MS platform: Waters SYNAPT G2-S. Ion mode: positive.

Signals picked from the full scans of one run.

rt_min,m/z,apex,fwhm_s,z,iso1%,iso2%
11.21,354.2841,4.0e2,117,-,-,-
11.21,340.1988,3.7e2,37,-,-,-
11.21,225.1460,3.6e2,40,-,-,-
11.21,211.9125,3.1e2,65,-,-,-
11.21,191.0554,2.3e2,20,-,-,-
11.28,371.1003,5.8e2,198,-,-,-
11.28,206.6524,5.1e2,93,-,-,-
11.28,168.0678,2.8e2,41,-,-,-
11.28,369.3841,2.7e2,33,-,-,-
11.34,343.2953,9.0e2,298,1,29,-
11.34,168.0479,5.3e2,52,-,-,-
11.34,268.9779,5.0e2,206,-,-,-
11.34,710.1993,4.8e2,93,-,-,-
11.34,206.1387,4.4e2,97,-,-,-
11.34,325.2133,4.4e2,53,-,-,-
11.34,506.2745,4.0e2,77,-,-,-
11.34,125.1075,3.6e2,37,-,-,-
11.34,158.9595,3.5e2,25,-,-,-
11.34,564.3581,2.7e2,53,-,-,-
11.42,354.1747,6.1e2,78,-,-,-
11.42,216.9279,5.4e2,57,-,-,-
11.42,234.1846,4.0e2,101,-,-,-
11.42,486.5057,3.2e2,28,-,-,-
11.48,176.8757,9.6e2,72,-,-,-
11.48,613.1805,8.0e2,202,1,32,-
11.48,120.9825,4.6e2,259,-,-,-
11.48,237.1599,4.5e2,48,-,-,-
11.48,139.1227,4.0e2,23,-,-,-
11.48,407.2271,3.9e2,32,-,-,-
11.48,153.8602,3.7e2,173,-,-,-
11.48,246.1534,3.5e2,20,-,-,-
11.48,163.0747,2.4e2,37,-,-,-
11.54,192.1229,9.5e2,25,-,-,-
11.54,722.5127,8.1e2,37,-,-,-
11.54,340.1947,6.9e2,37,-,-,-
11.54,323.1973,6.8e2,110,-,-,-
11.54,196.8687,4.4e2,45,-,-,-
11.54,196.8831,4.0e2,43,-,-,-
11.54,407.3354,4.0e2,61,-,-,-
11.54,223.0628,3.6e2,37,-,-,-
11.54,261.1964,2.9e2,45,-,-,-
11.54,118.0657,2.9e2,28,-,-,-
11.62,457.2703,6.0e2,60,-,-,-
11.62,178.1438,5.8e2,178,-,-,-
11.62,199.1803,4.8e2,356,-,-,-
11.62,608.3817,4.4e2,80,-,-,-
11.62,664.7873,4.1e2,52,2,105,-
11.62,292.1885,4.1e2,43,-,-,-
11.62,286.1756,3.6e2,40,-,-,-
11.62,261.1310,3.5e2,43,-,-,-
11.62,137.0455,3.3e2,20,-,-,-
11.62,209.9148,3.2e2,48,-,-,-
11.62,430.2428,2.6e2,57,-,-,-
11.68,294.2064,7.8e2,283,-,-,-
11.68,282.1547,7.3e2,25,-,-,-
11.68,156.1017,6.0e2,17,-,-,-
11.68,689.1969,5.9e2,153,-,-,-
11.68,122.9566,5.5e2,238,-,-,-
11.68,417.0310,5.5e2,53,-,-,-
11.68,249.1959,4.9e2,57,-,-,-
11.68,182.1908,4.7e2,149,-,-,-
11.68,208.1341,4.1e2,28,-,-,-
11.68,415.2513,3.8e2,133,-,-,-
11.68,441.2956,3.6e2,17,-,-,-
11.68,476.3035,3.4e2,117,-,-,-
11.68,370.1699,3.1e2,17,-,-,-
11.68,253.1917,3.1e2,57,-,-,-
11.68,614.1712,2.7e2,28,-,-,-
11.76,252.1952,6.2e2,73,-,-,-
11.76,800.2381,4.5e2,40,-,-,-
11.76,343.0136,4.2e2,97,-,-,-
11.76,252.1224,2.9e2,32,-,-,-
11.76,209.0106,2.6e2,43,-,-,-
11.81,127.0730,7.2e2,121,-,-,-
11.81,538.1623,4.1e2,226,-,-,-
11.81,310.1479,4.0e2,85,-,-,-
11.81,477.2990,3.9e2,25,-,-,-
11.81,181.9985,3.7e2,32,-,-,-
11.89,226.1436,9.9e2,279,-,-,-
11.89,307.0466,6.8e2,68,-,-,-
11.89,130.0505,6.4e2,15,-,-,-
11.89,251.0427,4.5e2,40,-,-,-
11.89,264.1945,4.0e2,41,-,-,-
11.89,787.5978,3.6e2,41,-,-,-
11.89,212.8438,2.9e2,33,-,-,-
11.89,376.0028,2.7e2,23,-,-,-
11.95,187.1448,4.2e2,133,-,-,-
11.95,208.1322,3.8e2,25,-,-,-
11.95,664.4618,3.8e2,65,-,-,-
11.95,600.4614,2.8e2,28,-,-,-
11.95,179.0628,1.9e2,35,-,-,-
12.01,121.0400,9.7e2,118,-,-,-
12.01,238.1798,5.1e2,113,-,-,-
12.01,163.9877,3.0e2,25,-,-,-
12.01,152.0705,2.9e2,41,-,-,-
12.09,536.1559,4.9e2,48,-,-,-
12.09,550.3421,4.4e2,57,-,-,-
12.09,272.1707,3.3e2,37,-,-,-
12.09,693.1781,2.9e2,35,-,-,-
12.09,266.0019,2.2e2,37,-,-,-
